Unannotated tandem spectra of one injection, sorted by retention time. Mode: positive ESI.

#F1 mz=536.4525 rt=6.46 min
#m/z|RA
521.2961|63
506.2352|44
501.4919|38
494.2341|93
465.1219|48
424.1933|100
368.0710|44
364.1269|38
331.2061|47
312.1852|43
294.1662|52
199.0351|45
187.0305|44
155.0604|42

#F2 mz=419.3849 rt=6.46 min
#m/z|RA
373.2106|53
371.6988|58
370.8783|50
362.1287|53
321.2408|57
276.1456|48
265.0472|53
256.2075|49
254.1320|52
200.1033|100
180.1140|52
172.0660|61
149.0228|61
136.0116|55

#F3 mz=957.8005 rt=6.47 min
#m/z|RA
507.2693|3
506.2641|5
494.2712|3
493.2685|11
492.2657|30
491.2729|28
490.2683|100
478.2708|3

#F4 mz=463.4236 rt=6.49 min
#m/z|RA
436.2596|87
424.7322|41
422.7335|37
410.2432|56
377.1908|44
372.2937|37
338.1623|100
278.2559|36
230.0923|75
213.0364|39
199.0510|54
171.0613|35
129.0533|34
119.0082|37

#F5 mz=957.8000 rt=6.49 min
#m/z|RA
532.3350|9
506.2658|8
493.2801|21
492.2647|42
491.2710|46
490.3660|6
490.2681|100
479.3298|6
479.2651|6
478.2683|12
446.2483|9
438.2221|5
402.8893|6
389.1971|6

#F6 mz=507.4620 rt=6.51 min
#m/z|RA
505.2576|68
504.2517|100
501.3898|17
484.1776|16
421.2234|21
412.6649|16
346.2451|17
342.1476|34
168.0779|16
164.1124|16
155.0667|20
135.0781|16
128.0404|17
112.0498|15

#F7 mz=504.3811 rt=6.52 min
#m/z|RA
502.2366|54
485.3400|100
471.3264|38
469.7769|42
452.7187|43
450.2867|40
422.2433|39
407.4833|38
381.1793|40
332.1085|38
274.1484|37
230.0596|41
166.0539|40
149.0982|36

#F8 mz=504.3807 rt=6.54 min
#m/z|RA
496.7542|48
462.2066|78
455.2587|50
446.2269|62
444.2474|45
392.2694|48
382.9191|43
381.1909|44
360.1588|61
342.1488|100
280.1515|39
167.0016|42
164.1112|42
131.0503|48

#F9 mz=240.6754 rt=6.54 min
#m/z|RA
232.7629|39
232.1109|46
225.1426|80
225.1162|47
218.1300|100
214.9957|39
204.1214|71
195.0721|39
194.9861|58
153.0652|41
151.1168|39
137.0697|44
134.0719|38
133.0610|69

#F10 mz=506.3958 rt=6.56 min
#m/z|RA
504.7601|10
504.2473|100
503.7545|8
503.3206|5
503.2269|5
484.2825|5
462.2094|10
421.2170|6
400.0309|5
398.8736|6
360.1578|12
342.1512|9
308.1848|5
274.1522|5

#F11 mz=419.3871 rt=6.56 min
#m/z|RA
392.2329|100
371.2042|24
366.2068|22
360.1890|23
333.1681|25
293.1361|48
263.1008|22
194.0477|26
180.0759|22
171.0584|39
169.0407|54
165.0871|53
142.0589|31
137.0928|23

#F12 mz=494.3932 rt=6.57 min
#m/z|RA
492.2336|100
491.2555|47
458.2860|41
457.8131|30
457.7492|39
434.2430|39
369.2631|30
322.1973|29
288.9318|28
279.2226|29
242.1257|38
222.1077|38
181.0873|28
147.0788|32

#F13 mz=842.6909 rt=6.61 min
#m/z|RA
814.4744|41
798.4406|41
724.4321|60
723.4149|61
720.3484|69
663.3344|33
625.8746|44
497.2993|37
460.2901|33
421.7382|100
419.2804|54
412.7175|34
362.2539|43
123.1152|37

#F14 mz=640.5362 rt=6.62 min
#m/z|RA
638.2704|5
438.1880|8
424.7304|9
423.7265|13
422.7350|39
422.2328|62
421.7314|100
406.2473|5
399.7206|5
371.2042|8
360.7067|5
315.1787|5
315.0975|5
220.1627|5

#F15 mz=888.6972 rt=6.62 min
#m/z|RA
827.4969|17
826.4933|100
799.4351|28
798.4312|53
703.3760|7
702.3748|17
641.3525|9
581.3216|8
565.3144|14
564.3179|43
563.3114|87
511.2742|9
453.2311|7
421.7302|6

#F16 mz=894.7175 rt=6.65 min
#m/z|RA
829.4968|4
828.4993|17
827.4964|54
826.4912|100
805.4538|4
804.4489|6
704.3748|3
569.3240|3
421.7361|3
265.1539|2

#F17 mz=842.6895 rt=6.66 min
#m/z|RA
840.5135|33
839.5276|44
808.4883|33
781.4670|36
780.4550|48
769.2930|34
724.3961|37
723.4025|100
720.3536|46
704.3752|37
483.2621|34
422.2406|55
421.7331|95
362.0942|34

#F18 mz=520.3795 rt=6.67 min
#m/z|RA
518.3776|96
518.2466|67
517.3677|77
471.2953|68
471.2242|62
433.2144|64
432.2234|100
422.2297|73
381.6613|73
355.2511|69
346.1445|69
311.1746|65
299.0971|65
278.2087|62

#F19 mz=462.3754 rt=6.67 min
#m/z|RA
460.2567|100
430.2483|5
427.2613|7
422.2313|17
421.7335|20
376.1924|4
306.1025|6
300.3269|4
256.9658|4
202.0793|4
180.0596|4
176.0664|4
145.0370|4
144.0442|5

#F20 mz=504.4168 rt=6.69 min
#m/z|RA
502.2721|26
501.2626|17
470.2370|37
469.2361|100
452.2674|21
381.2172|18
263.1104|18
263.0670|20
185.0168|34
168.0675|16
165.0708|23
157.0214|23
148.0447|27
147.0401|23

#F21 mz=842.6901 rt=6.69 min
#m/z|RA
840.5012|91
839.5078|81
818.3409|61
809.4402|67
783.4980|66
782.4496|63
780.4521|100
723.6777|64
723.4031|66
679.2998|67
422.2324|60
421.7332|99
386.1882|71
301.0864|63

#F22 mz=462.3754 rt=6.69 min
#m/z|RA
460.2566|100
429.6960|5
428.2557|5
427.2571|11
422.2345|7
421.7306|9
378.2147|5
368.2047|4
332.7977|4
327.9371|5
294.1594|5
278.2112|7
205.0963|7
194.0865|5

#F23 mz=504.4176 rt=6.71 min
#m/z|RA
501.2656|23
500.4096|18
472.2601|20
470.2400|26
469.2329|100
468.2290|40
450.3083|15
262.0647|26
240.1296|19
203.0780|16
186.0175|35
185.0218|21
164.1110|16
119.0515|16

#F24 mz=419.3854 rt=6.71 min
#m/z|RA
371.1996|54
318.2059|53
281.1187|93
271.1360|55
268.9681|55
264.1118|58
263.1060|71
182.1142|69
181.0544|52
178.9987|55
171.8129|55
165.1192|52
165.0952|100
105.0622|52

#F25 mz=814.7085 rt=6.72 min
#m/z|RA
812.4785|100
796.4931|48
755.3289|38
695.4447|57
690.3533|58
642.2673|38
494.3214|38
478.2684|73
422.2383|38
415.1460|50
368.1091|38
339.2276|40
235.1209|41
145.0682|43

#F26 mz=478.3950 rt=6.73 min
#m/z|RA
476.2313|60
469.7425|25
450.2751|100
442.2917|22
425.2855|22
421.7341|31
418.2515|46
386.2711|27
220.1399|23
186.0656|28
164.1095|22

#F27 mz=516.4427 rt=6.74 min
#m/z|RA
513.3527|44
484.2814|100
475.3169|44
468.2736|35
468.2263|35
466.2719|61
421.7231|40
386.2651|56
383.2452|38
382.2486|36
310.2464|37
229.0594|50
179.0306|35
145.0394|47

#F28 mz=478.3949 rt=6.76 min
#m/z|RA
476.2330|100
475.7902|6
470.1303|6
449.2746|7
446.2986|6
441.2470|9
418.2529|13
386.2718|8
376.1581|7
358.2430|7
266.0894|7
190.0824|11
166.0712|6
164.1083|9

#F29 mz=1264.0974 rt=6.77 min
#m/z|RA
829.5084|3
828.4979|14
827.4980|59
826.4928|100
804.5074|4

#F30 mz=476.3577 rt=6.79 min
#m/z|RA
474.3507|68
473.3447|100
467.2531|31
466.4964|35
445.3150|36
442.2531|51
423.4784|31
393.1832|31
369.1447|37
333.0156|30
190.0831|39
185.0549|33
153.9031|35
99.8504|29

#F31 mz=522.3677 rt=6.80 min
#m/z|RA
520.2413|39
477.2151|28
476.2251|25
440.2491|28
362.1639|28
361.1583|26
360.1567|76
344.1486|57
343.1506|25
342.1506|100
313.1805|29
312.1849|51
294.1715|56
292.1527|28

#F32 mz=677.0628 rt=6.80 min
#m/z|RA
476.2203|2
460.2560|8
459.7480|5
459.2493|18
458.7492|39
458.2493|71
458.0423|2
457.7510|53
457.2495|100
455.9716|3
442.2327|3
441.2481|3
400.0469|2
352.3923|3

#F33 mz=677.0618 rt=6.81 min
#m/z|RA
655.4015|7
637.6064|9
531.3038|7
462.2484|7
461.2422|9
459.7477|11
459.2481|32
458.7498|61
458.2491|94
457.7519|65
457.2494|100
436.9150|8
388.1495|7
298.2584|7

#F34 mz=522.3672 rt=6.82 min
#m/z|RA
520.2444|64
494.2331|23
476.2262|57
462.2487|23
440.2431|26
362.1678|21
360.1601|68
344.1456|30
342.1489|100
312.1808|31
280.1571|22
274.1505|30
220.0663|20
200.1004|22

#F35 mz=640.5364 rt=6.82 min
#m/z|RA
462.0758|7
460.2665|11
441.1968|8
423.7191|8
422.7380|14
422.2358|40
421.7295|100
420.1737|8
412.7226|8
387.1310|7
360.6771|7
325.2043|7
197.1951|9
167.0655|8

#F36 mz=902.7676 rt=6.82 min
#m/z|RA
464.2610|6
463.2592|28
462.2565|83
461.2622|48
460.2588|100

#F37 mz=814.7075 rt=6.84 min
#m/z|RA
812.4608|70
811.4898|68
810.4293|67
804.5057|76
796.4739|100
784.4784|67
695.4272|75
690.7671|72
690.3676|96
462.2709|61
460.2566|83
455.2069|62
421.7252|63
273.1778|59

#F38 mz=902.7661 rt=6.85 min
#m/z|RA
464.2607|9
463.2578|34
462.2559|100
461.2612|57
460.2579|91

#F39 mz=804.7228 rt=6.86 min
#m/z|RA
802.4926|100
683.4330|5
539.3441|5
460.2586|5
439.2953|11
438.2965|46
361.2477|4
326.2119|11
325.2104|39
298.2187|12
297.2170|48
228.1583|24
212.1278|6
194.1171|4

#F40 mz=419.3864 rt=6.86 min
#m/z|RA
417.3560|38
402.7455|47
399.7146|43
399.1518|38
390.2208|100
378.2024|55
360.8804|57
305.0074|39
281.1212|37
271.1362|65
271.0772|39
196.1295|38
195.0968|37
184.1249|39

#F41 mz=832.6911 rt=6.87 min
#m/z|RA
830.4634|61
829.5040|40
829.3118|9
828.5004|100
810.4709|9
709.3667|9
706.4088|12
586.8010|10
480.2232|8
436.2833|8
421.7276|10
239.1410|8
226.9476|10
135.0434|8

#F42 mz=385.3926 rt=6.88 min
#m/z|RA
382.3699|100
361.2095|83
353.2656|81
348.0952|91
345.1724|95
325.1042|83
309.2198|81
284.0914|95
281.1612|86
263.1300|95
258.1446|79
247.0768|86
231.1384|84
223.1636|79

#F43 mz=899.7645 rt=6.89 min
#m/z|RA
479.2718|3
478.2720|4
464.2584|3
463.2573|17
462.2560|32
461.2603|33
461.1753|2
460.2588|100
448.2423|3
446.2435|7
442.2934|2
424.8432|2

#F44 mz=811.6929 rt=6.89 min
#m/z|RA
796.4808|65
753.5048|60
752.4936|92
696.4415|47
691.3928|54
690.3597|100
584.3409|48
434.2453|51
421.2418|49
372.2330|48
340.8535|49
301.0970|50
248.1413|50
229.0980|47

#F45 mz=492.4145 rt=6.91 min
#m/z|RA
490.7627|16
490.2672|100
489.2751|13
468.2600|16
458.2754|18
437.2523|13
425.2532|13
421.7277|13
372.8161|14
358.8837|12
288.9254|19
287.3335|13
219.1818|13
210.1162|13

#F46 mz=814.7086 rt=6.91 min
#m/z|RA
812.4901|55
753.4982|55
752.4930|100
695.4295|80
690.3676|61
594.7906|38
478.2611|82
453.2734|37
406.1874|40
374.3737|39
297.2184|39
236.1107|37
158.9648|43
61.9300|39

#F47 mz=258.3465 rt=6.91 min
#m/z|RA
256.2577|100
248.1187|69
241.1218|66
239.7322|58
239.1195|67
234.0636|55
227.2135|49
216.0353|61
211.2021|69
209.0044|99
207.1748|59
201.1913|50
182.0063|50
175.0307|54

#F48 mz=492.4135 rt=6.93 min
#m/z|RA
490.2636|100
456.2977|49
451.3307|41
451.0349|31
414.2587|36
395.2417|39
358.1488|32
346.6856|32
314.1232|30
300.1790|30
288.9177|30
220.8846|36
188.2106|33
159.9647|31

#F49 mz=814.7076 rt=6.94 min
#m/z|RA
812.4700|52
811.4520|52
796.4684|57
771.4775|40
753.4978|53
752.4827|53
695.4407|100
690.3624|72
600.3692|39
577.3057|41
478.2647|59
460.2726|41
319.1579|38
290.1700|38

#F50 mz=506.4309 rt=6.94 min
#m/z|RA
504.2876|100
504.2081|28
489.3484|22
473.2416|20
472.8478|19
470.3087|19
453.2095|18
444.7228|19
401.0341|21
350.0949|19
288.9221|20
236.0983|23
178.0975|25
164.1075|22

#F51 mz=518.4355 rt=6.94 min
#m/z|RA
515.2022|72
486.3249|88
459.1933|79
442.1920|77
364.1694|79
341.2830|70
327.2599|88
315.7686|75
297.2113|81
228.0960|74
151.1116|82
149.0981|84
137.1300|100
118.8866|81

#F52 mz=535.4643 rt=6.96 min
#m/z|RA
535.4622|34
533.3204|100
514.2585|33
504.0400|33
479.2692|34
460.2733|32
457.5368|35
389.2131|30
337.1205|34
321.0664|31
213.0726|38
199.0550|35
184.0684|49
183.0602|33

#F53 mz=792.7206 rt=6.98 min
#m/z|RA
507.3133|15
426.2881|19
425.2840|31
424.2801|72
325.2072|17
311.1984|61
294.1938|17
284.2049|54
283.1992|100
215.1442|26
214.1436|51
198.1089|23
180.1038|21
123.1218|13

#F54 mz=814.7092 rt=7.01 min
#m/z|RA
797.4859|20
796.4856|24
770.4691|23
753.4877|13
752.4895|33
696.4361|33
695.4326|80
690.3683|38
674.3677|15
600.3524|15
460.2582|100
290.1701|20

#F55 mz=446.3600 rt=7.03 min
#m/z|RA
413.2441|69
376.9693|73
323.2234|68
306.1311|87
294.1290|68
262.3109|68
214.9255|95
188.0443|71
158.9273|69
156.0184|68
152.1065|68
132.0269|100
118.9866|73
107.9680|84

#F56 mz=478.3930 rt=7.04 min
#m/z|RA
476.2309|100
469.2080|36
450.2794|30
442.2946|39
351.2691|31
350.2701|54
344.1750|34
289.1680|34
239.1750|33
224.1647|31
224.0515|31
181.1189|29
177.1642|35
143.1433|37

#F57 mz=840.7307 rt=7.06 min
#m/z|RA
823.4884|55
798.4832|61
797.5093|62
796.5227|69
796.4829|54
778.5084|62
739.4490|68
722.4788|63
721.4467|100
719.3906|60
718.3994|87
612.3888|53
480.2665|49
478.2549|51

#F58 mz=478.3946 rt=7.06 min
#m/z|RA
476.2310|100
455.1396|20
443.2877|28
442.2894|59
417.7453|16
350.2701|26
241.1949|18
223.1827|16
220.9352|16
206.0893|17
205.0908|16
164.1031|19
143.1423|17
102.0495|19

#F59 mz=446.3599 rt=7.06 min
#m/z|RA
444.7654|66
444.3752|85
443.9894|69
424.6916|84
419.2270|67
403.2892|66
381.1959|85
328.3916|100
313.0841|71
296.2897|69
276.0996|69
256.9728|66
243.9529|71
200.9996|84

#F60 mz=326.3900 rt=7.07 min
#m/z|RA
295.2797|30
294.2781|100
289.2458|10
286.3118|19
255.8895|11
238.2528|11
219.0288|10
207.1705|14
199.0382|9
189.1649|9
184.1714|9
182.1514|9
165.1629|9
119.0865|11

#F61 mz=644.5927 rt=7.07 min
#m/z|RA
641.3778|7
626.4161|8
476.3179|9
475.3165|18
457.3070|6
431.3248|36
421.2906|6
420.2915|20
419.2894|100
418.3108|6
401.2698|8
346.2322|9
279.1996|8
231.7348|6

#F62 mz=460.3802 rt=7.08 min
#m/z|RA
426.2570|100
408.2462|47

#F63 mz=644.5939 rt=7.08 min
#m/z|RA
629.4342|5
627.4154|6
626.4095|13
476.3174|7
475.3105|19
432.3272|10
431.3230|42
422.2938|4
421.2929|5
420.2893|30
419.2881|100
361.7431|4
346.2713|5
346.2365|5

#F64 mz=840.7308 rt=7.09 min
#m/z|RA
822.5099|43
796.4809|36
780.9836|30
778.5029|34
778.2946|33
739.4643|34
721.4511|61
718.4013|100
657.4062|30
506.3299|30
480.2673|59
476.1642|36
427.7931|32
381.2387|41

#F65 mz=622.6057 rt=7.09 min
#m/z|RA
619.4338|13
605.4463|11
604.4275|16
476.2250|12
474.2080|10
460.2648|10
325.2542|29
324.2517|100
321.0486|11
282.1197|12
279.1915|11
265.2320|17
264.2300|15
218.1316|10

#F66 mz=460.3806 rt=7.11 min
#m/z|RA
164.1037|100

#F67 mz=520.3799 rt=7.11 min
#m/z|RA
518.3618|15
518.2999|100
517.2954|44
500.9895|12
488.2233|11
484.1563|10
479.0387|10
460.2224|10
439.3607|14
335.0088|12
329.6767|10
253.0457|11
245.1542|10
223.9296|11

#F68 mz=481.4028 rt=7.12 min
#m/z|RA
479.2595|53
478.2606|100
453.2910|8
452.2555|8
443.2910|11
442.2906|19
395.9192|8
338.8547|8
278.2085|12
271.2087|8
224.1698|9
202.0561|9
200.9518|8
136.0810|8

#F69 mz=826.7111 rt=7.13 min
#m/z|RA
824.5081|100
808.4812|43
764.4783|98
710.4488|48
708.4432|45
707.4396|46
705.3641|36
704.3832|81
462.2385|36
460.2555|67
448.2425|56
288.9211|54
132.9843|39
94.1195|39

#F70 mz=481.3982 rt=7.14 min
#m/z|RA
479.3937|14
479.2648|68
478.2584|100
452.2528|10
443.2906|11
442.2924|17
430.2040|10
422.2104|16
420.2216|12
350.2668|16
344.3117|10
341.9345|11
299.1392|10
199.0495|10

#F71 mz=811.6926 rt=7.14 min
#m/z|RA
796.5352|84
796.4791|91
795.4911|79
752.4805|97
736.2795|93
711.3951|79
695.4300|95
690.3655|97
541.2851|100
464.2733|76
439.1519|83
341.8867|78
242.9254|74
226.9481|76

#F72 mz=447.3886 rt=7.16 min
#m/z|RA
436.7618|58
419.2392|63
414.2148|100
379.2212|76
374.1815|68
367.8730|70
363.1029|69
258.7397|75
241.0991|60
226.9588|62
214.9139|57
201.1153|61
141.1648|60
109.0978|65

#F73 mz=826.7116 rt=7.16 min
#m/z|RA
783.4694|62
782.4667|55
766.5013|52
765.4932|56
764.4858|80
707.4317|52
704.3867|55
473.2250|47
468.9496|53
460.2596|100
436.7368|52
428.7319|50
313.1757|43
226.9508|70

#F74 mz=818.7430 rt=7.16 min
#m/z|RA
816.5068|55
815.4971|38
814.4881|53
439.3563|21
439.2979|29
438.2945|100
325.2129|75
311.2387|32
298.2195|32
297.2167|84
248.8817|21
229.1626|26
228.1597|58
194.1185|61

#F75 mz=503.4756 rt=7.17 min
#m/z|RA
501.4313|95
437.3317|80
434.8925|100
434.8635|87
429.3336|80
427.9413|84
283.0194|78
246.1488|89
217.1629|76
199.0635|82
187.0580|80
167.1507|82
152.0746|80
122.0974|76

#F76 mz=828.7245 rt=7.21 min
#m/z|RA
826.4921|100
782.5305|9
766.5317|10
764.4820|10
740.3401|10
710.4626|10
709.4353|20
707.7048|8
707.4328|13
668.4079|11
614.3652|8
329.1855|12
322.2228|8
202.0787|8

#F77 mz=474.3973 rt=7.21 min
#m/z|RA
471.3183|70
445.2148|70
442.2900|75
426.0419|70
400.8596|100
388.8876|70
366.2950|73
337.9250|93
293.2120|98
288.1810|90
180.8490|80
156.1379|70
137.0604|70
130.0295|78

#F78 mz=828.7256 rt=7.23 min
#m/z|RA
827.0797|10
826.4922|100
825.5059|12
810.5003|10
809.5014|10
767.5191|10
738.5274|10
709.4427|11
704.3760|11
700.7559|10
585.3386|10
448.2553|10
350.8853|14
313.2744|9

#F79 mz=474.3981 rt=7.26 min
#m/z|RA
472.2741|80
442.2908|81
440.2726|86
435.3281|71
430.8643|96
420.7640|69
416.2296|67
407.6722|68
333.2336|90
302.2754|78
271.1756|87
266.2116|65
226.9557|100
158.0755|73

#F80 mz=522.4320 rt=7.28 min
#m/z|RA
520.2874|12
520.2487|33
519.3354|15
515.2445|12
488.3284|12
466.2837|13
465.2696|26
464.2726|42
463.2763|32
462.2710|100
304.1707|11
232.1438|13
191.1127|15
188.1453|13

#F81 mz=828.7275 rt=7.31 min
#m/z|RA
826.4854|100
811.4909|29
810.4991|25
767.5014|23
766.5065|25
715.4800|15
710.4539|17
709.4460|25
707.4252|25
704.3921|28
633.4539|15
547.2916|17
290.1737|22
288.9262|19

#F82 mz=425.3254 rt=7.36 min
#m/z|RA
423.7468|71
422.8031|76
422.7384|100
391.3277|55
375.2173|52
367.1938|52
365.1985|52
296.9200|57
288.9163|82
264.1120|51
205.1562|60
171.0393|51
125.1302|67
121.0705|51

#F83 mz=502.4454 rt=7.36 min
#m/z|RA
425.2125|57
313.2728|100
264.1244|38
258.2916|42
251.0900|36
246.1112|79
233.0966|33
232.0935|51
210.7513|36
200.1118|40
178.0976|32
161.9490|45
141.0654|34
123.1174|80

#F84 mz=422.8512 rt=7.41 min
#m/z|RA
421.2346|38
419.2134|50
413.7206|62
386.2839|53
376.1854|38
372.2158|64
342.2140|38
288.9186|43
283.9774|37
281.1137|71
269.1565|45
263.0998|66
220.9283|46
166.1188|100

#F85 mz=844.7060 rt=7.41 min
#m/z|RA
842.5107|34
842.4178|36
841.5787|38
841.5158|100
840.5095|57
800.4608|46
725.4293|57
704.3679|43
577.9709|36
372.8853|40
352.2056|34
345.1649|40
229.0678|33
170.1583|34

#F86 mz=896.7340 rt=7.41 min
#m/z|RA
830.5066|17
829.5059|40
828.5062|100
820.3006|7
815.4127|8
766.5156|7
614.3933|7
569.3356|6
485.1939|7
454.2738|6
400.3534|6
263.1332|7
226.9458|9
200.9515|7

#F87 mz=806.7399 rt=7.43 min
#m/z|RA
539.3350|4
439.2974|24
438.2950|55
327.2134|5
326.2118|9
325.2106|61
307.1948|3
298.2189|17
297.2173|100
229.1602|12
228.1581|48
212.1251|9
194.1171|28
184.1335|5

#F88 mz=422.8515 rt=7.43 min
#m/z|RA
419.2184|83
398.1070|55
392.2445|55
385.1840|51
376.2337|62
376.1848|67
363.1632|48
338.6601|53
317.1371|52
301.1693|55
288.9199|100
263.1081|60
145.0468|48
115.0094|47

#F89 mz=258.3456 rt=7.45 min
#m/z|RA
256.2936|49
256.2618|100
245.9676|35
241.0927|35
233.9601|44
219.0992|80
207.1674|55
207.1445|39
189.1676|41
183.0546|34
178.9935|39
160.1410|34
129.9908|46
97.9921|41

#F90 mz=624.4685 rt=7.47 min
#m/z|RA
622.8864|5
622.3015|100
621.8752|7
621.5909|5
586.3176|8
564.1723|5
528.6566|5
524.2464|5
396.0651|6
356.9300|5
328.2003|6
325.2538|9
324.2532|6
288.9242|5

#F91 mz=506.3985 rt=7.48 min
#m/z|RA
504.3476|100
503.3374|82
377.2163|46
370.0550|43
333.2516|46
247.0829|42
221.1865|45
188.0661|43
166.0898|43
165.1040|45
164.1064|64
150.0886|42
138.0894|52
57.0326|44

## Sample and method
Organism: Cyanobacteria
MS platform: maXis
Preparation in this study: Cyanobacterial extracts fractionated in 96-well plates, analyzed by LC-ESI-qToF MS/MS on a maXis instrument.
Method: LC-ESI-qToF MS/MS, maXis
Study: Cyanobacteria
